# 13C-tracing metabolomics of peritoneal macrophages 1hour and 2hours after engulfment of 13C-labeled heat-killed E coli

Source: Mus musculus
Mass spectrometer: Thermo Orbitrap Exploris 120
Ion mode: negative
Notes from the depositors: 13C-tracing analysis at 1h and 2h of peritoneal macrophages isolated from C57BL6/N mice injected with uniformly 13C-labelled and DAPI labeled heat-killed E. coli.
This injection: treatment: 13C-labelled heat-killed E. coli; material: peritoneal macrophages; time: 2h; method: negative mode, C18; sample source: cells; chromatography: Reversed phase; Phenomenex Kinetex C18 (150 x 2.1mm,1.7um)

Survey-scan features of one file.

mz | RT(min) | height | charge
571.112 | 2.78 | 2.2e5 | -
715.512 | 2.78 | 1.8e5 | -
169.834 | 2.78 | 1.7e5 | -
776.559 | 2.78 | 1.7e5 | -
266.151 | 2.78 | 1.7e5 | -
121.016 | 2.78 | 1.3e5 | -
516.391 | 2.78 | 1.2e5 | -
686.973 | 2.78 | 1.2e5 | -
685.964 | 2.78 | 1.2e5 | -
423.145 | 2.78 | 1.1e5 | -
444.262 | 2.79 | 2.7e5 | -
868.608 | 2.79 | 2.5e5 | -
447.245 | 2.79 | 1.4e5 | -
844.607 | 2.79 | 1.4e5 | -
791.543 | 2.79 | 1.4e5 | -
819.551 | 2.79 | 1.3e5 | -
194.906 | 2.79 | 1.2e5 | -
367.322 | 2.79 | 1.7e5 | -
389.288 | 2.79 | 1.4e5 | -
822.558 | 2.79 | 1.3e5 | -
422.150 | 2.79 | 1.3e5 | -
298.156 | 2.79 | 1.2e5 | -
539.326 | 2.79 | 1.2e5 | -
521.387 | 2.79 | 1.1e5 | -
199.007 | 2.79 | 1.0e5 | -
688.581 | 2.79 | 1.0e5 | -
417.172 | 2.79 | 1.0e5 | -
574.478 | 2.79 | 1.0e5 | -
701.513 | 2.79 | 9.3e4 | -
413.231 | 2.79 | 9.0e4 | -
805.577 | 2.79 | 8.0e4 | -
687.478 | 2.80 | 2.2e5 | -
366.222 | 2.80 | 1.4e5 | -
91.567 | 2.80 | 7.6e4 | -
178.067 | 2.80 | 1.9e5 | -
709.463 | 2.80 | 1.4e5 | -
451.292 | 2.80 | 1.3e5 | -
702.541 | 2.80 | 1.0e5 | -
75.009 | 2.80 | 9.6e4 | -
518.281 | 2.80 | 9.4e4 | -
369.269 | 2.81 | 6.1e5 | -
714.508 | 2.81 | 3.6e5 | -
825.565 | 2.81 | 2.5e5 | -
161.914 | 2.81 | 1.8e5 | -
473.340 | 2.81 | 1.8e5 | -
125.900 | 2.81 | 1.7e5 | -
523.341 | 2.81 | 1.6e5 | -
127.341 | 2.81 | 1.4e5 | -
571.513 | 2.81 | 4.1e5 | 1
845.566 | 2.81 | 2.9e5 | -
351.231 | 2.81 | 1.9e5 | -
448.187 | 2.81 | 1.3e5 | -
802.553 | 2.81 | 1.3e5 | -
547.235 | 2.81 | 1.2e5 | -
166.994 | 2.81 | 1.2e5 | -
778.555 | 2.81 | 1.1e5 | -
126.905 | 2.81 | 1.0e5 | -
365.283 | 2.82 | 5.0e5 | -
173.046 | 2.82 | 9.7e4 | -
799.540 | 2.82 | 2.7e5 | 1
415.299 | 2.82 | 1.9e5 | -
158.912 | 2.82 | 1.5e5 | -
871.691 | 2.82 | 1.5e5 | -
458.261 | 2.82 | 1.4e5 | -
536.406 | 2.82 | 1.3e5 | -
612.386 | 2.82 | 1.1e5 | -
877.509 | 2.82 | 8.4e4 | -
136.863 | 2.82 | 8.2e4 | -
398.258 | 2.82 | 8.0e4 | -
510.342 | 2.82 | 8.0e4 | -
82.972 | 2.82 | 7.9e4 | -
766.517 | 2.82 | 7.8e4 | -
366.251 | 2.83 | 1.1e5 | -
768.552 | 2.83 | 1.0e5 | -
559.308 | 2.83 | 9.8e4 | -
686.973 | 2.83 | 8.3e4 | -
425.364 | 2.83 | 1.8e5 | -
635.544 | 2.83 | 1.7e5 | -
389.331 | 2.83 | 1.3e5 | -
91.816 | 2.83 | 1.2e5 | -
504.211 | 2.83 | 1.0e5 | -
141.936 | 2.83 | 9.1e4 | -
379.322 | 2.84 | 2.7e5 | 1
309.174 | 2.84 | 2.0e5 | -
603.352 | 2.84 | 1.8e5 | -
824.577 | 2.84 | 1.4e5 | -
127.341 | 2.84 | 1.3e5 | -
575.248 | 2.84 | 1.2e5 | -
709.463 | 2.84 | 1.2e5 | -
573.323 | 2.84 | 8.6e4 | -
674.469 | 2.84 | 8.0e4 | -
277.057 | 2.84 | 7.0e4 | -
134.891 | 2.84 | 1.8e5 | -
511.334 | 2.84 | 1.4e5 | -
713.426 | 2.84 | 1.3e5 | -
658.439 | 2.84 | 7.9e4 | -
661.376 | 2.85 | 1.5e5 | -
393.278 | 2.85 | 1.1e5 | -
129.056 | 2.85 | 8.1e4 | -
493.188 | 2.85 | 7.7e4 | -
389.296 | 2.85 | 2.9e5 | -
737.557 | 2.85 | 2.1e5 | -
672.452 | 2.85 | 2.0e5 | -
97.328 | 2.85 | 1.4e5 | -
365.293 | 2.85 | 1.1e5 | -
151.874 | 2.85 | 7.0e4 | -
367.246 | 2.86 | 3.5e5 | -
648.308 | 2.86 | 1.4e5 | -
311.296 | 2.86 | 4.8e5 | 1
351.231 | 2.86 | 1.5e5 | -
722.471 | 2.86 | 1.4e5 | -
641.591 | 2.86 | 1.2e5 | -
127.841 | 2.86 | 8.1e4 | -
65.014 | 2.87 | 2.1e5 | -
353.032 | 2.87 | 1.2e5 | -
781.572 | 2.87 | 9.7e4 | -
539.326 | 2.87 | 9.7e4 | -
847.565 | 2.87 | 7.6e4 | -
147.959 | 2.87 | 1.5e5 | -
762.567 | 2.87 | 1.3e5 | -
285.083 | 2.87 | 1.2e5 | -
411.288 | 2.87 | 1.2e5 | -
112.015 | 2.87 | 9.5e4 | -
763.572 | 2.87 | 4.6e5 | 1
391.262 | 2.87 | 3.4e5 | -
83.058 | 2.87 | 3.2e5 | -
750.528 | 2.87 | 2.8e5 | -
419.330 | 2.87 | 1.6e5 | -
840.569 | 2.87 | 1.4e5 | -
837.548 | 2.87 | 1.4e5 | -
761.564 | 2.88 | 1.6e5 | -
847.443 | 2.88 | 1.6e5 | -
121.016 | 2.88 | 1.1e5 | -
148.994 | 2.88 | 8.1e4 | -
485.340 | 2.88 | 1.7e5 | -
180.034 | 2.88 | 1.3e5 | -
83.169 | 2.88 | 1.1e5 | -
305.216 | 2.88 | 1.1e5 | -
536.406 | 2.88 | 1.1e5 | -
393.278 | 2.88 | 9.7e4 | -
75.009 | 2.88 | 9.1e4 | -
429.244 | 2.88 | 8.6e4 | -
519.258 | 2.88 | 8.5e4 | -
464.315 | 2.89 | 5.4e5 | -
481.313 | 2.89 | 8.5e4 | -
383.353 | 2.89 | 2.1e5 | -
160.868 | 2.89 | 1.8e5 | -
439.301 | 2.89 | 1.1e5 | -
738.508 | 2.89 | 1.0e5 | -
597.368 | 2.90 | 1.6e5 | -
611.329 | 2.90 | 1.4e5 | -
97.328 | 2.90 | 1.4e5 | -
686.470 | 2.90 | 1.3e5 | -
672.453 | 2.90 | 1.1e5 | -
91.567 | 2.90 | 7.1e4 | -
687.478 | 2.90 | 1.1e5 | 2
725.523 | 2.90 | 1.0e5 | -
513.303 | 2.90 | 9.9e4 | -
685.963 | 2.90 | 8.7e4 | -
366.222 | 2.91 | 1.2e5 | -
511.334 | 2.91 | 1.2e5 | -
331.284 | 2.91 | 1.0e5 | -
277.057 | 2.91 | 7.1e4 | -
517.367 | 2.91 | 1.4e5 | -
680.973 | 2.91 | 1.3e5 | -
762.529 | 2.91 | 1.1e5 | -
347.262 | 2.91 | 9.6e4 | -
688.581 | 2.91 | 6.9e4 | -
389.326 | 2.91 | 2.8e5 | -
267.233 | 2.91 | 1.9e5 | -
698.471 | 2.91 | 1.8e5 | -
149.995 | 2.91 | 1.4e5 | -
518.281 | 2.91 | 1.2e5 | -
673.481 | 2.91 | 1.1e5 | -
670.300 | 2.91 | 1.0e5 | -
349.073 | 2.91 | 7.3e4 | -
509.386 | 2.92 | 2.7e5 | -
282.283 | 2.92 | 2.4e5 | -
465.318 | 2.92 | 1.7e5 | -
614.586 | 2.92 | 1.5e5 | -
103.040 | 2.92 | 1.1e5 | -
768.552 | 2.92 | 9.2e4 | -
178.913 | 2.92 | 8.4e4 | -
902.522 | 2.92 | 6.9e4 | -
284.290 | 2.92 | 5.4e5 | -
425.304 | 2.92 | 7.0e4 | -
369.269 | 2.93 | 5.7e5 | -
173.046 | 2.93 | 9.6e4 | -
781.571 | 2.93 | 7.1e4 | -
661.560 | 2.93 | 2.1e5 | 1
804.572 | 2.93 | 1.4e5 | -
127.341 | 2.93 | 1.4e5 | -
255.088 | 2.93 | 1.2e5 | -
396.296 | 2.93 | 1.0e5 | -
402.142 | 2.93 | 8.3e4 | -
407.060 | 2.93 | 7.5e4 | -
179.910 | 2.94 | 2.0e5 | -
178.067 | 2.94 | 1.2e5 | -
88.004 | 2.94 | 1.0e5 | -
306.201 | 2.94 | 1.0e5 | -
